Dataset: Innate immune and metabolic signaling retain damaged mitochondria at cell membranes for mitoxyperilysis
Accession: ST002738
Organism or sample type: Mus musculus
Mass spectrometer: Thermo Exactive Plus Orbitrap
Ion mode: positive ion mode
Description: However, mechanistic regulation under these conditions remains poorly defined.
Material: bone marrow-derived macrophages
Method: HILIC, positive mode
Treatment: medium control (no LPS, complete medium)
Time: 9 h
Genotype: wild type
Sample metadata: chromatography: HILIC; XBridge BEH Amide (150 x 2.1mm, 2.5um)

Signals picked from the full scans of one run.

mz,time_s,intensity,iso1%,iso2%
808.5131,1073,1.1e6,-,-
306.8700,1073,1.1e6,-,-
726.4691,1073,1.1e6,-,-
726.5110,1073,1.0e6,-,-
773.9256,1073,9.2e5,-,-
634.8816,1073,9.1e5,-,-
767.5113,1073,8.6e5,-,-
262.9063,1073,8.6e5,-,-
644.5082,1073,8.1e5,-,-
808.4714,1073,7.7e5,-,-
473.9220,1073,7.2e5,-,-
890.5160,1073,6.4e5,-,-
366.8910,1073,5.6e5,-,-
166.9342,1073,4.7e5,-,-
738.8665,1073,3.3e5,-,-
62.9818,1073,3.1e5,-,-
410.9383,1075,3.2e6,9,-
656.9472,1075,1.2e6,-,-
274.9898,1075,1.2e6,-,-
719.9298,1075,1.2e6,-,-
801.9323,1075,1.0e6,-,-
552.8801,1075,9.3e5,-,-
291.9539,1075,7.4e5,-,-
637.9273,1075,6.6e5,-,-
849.5143,1075,6.3e5,-,-
400.0671,1075,6.0e5,-,-
460.9776,1075,5.7e5,-,-
716.8837,1075,5.2e5,-,-
378.9746,1075,5.2e5,-,-
619.9645,1075,4.9e5,-,-
723.9496,1075,4.7e5,-,-
820.8684,1075,4.6e5,-,-
585.9352,1075,4.2e5,-,-
646.0754,1075,4.0e5,-,-
798.8866,1075,2.7e5,-,-
597.4282,1075,2.6e5,-,-
884.4360,1075,2.5e5,-,-
168.0994,1078,2.3e6,-,-
638.4705,1078,1.9e6,-,-
146.1175,1078,1.8e6,-,-
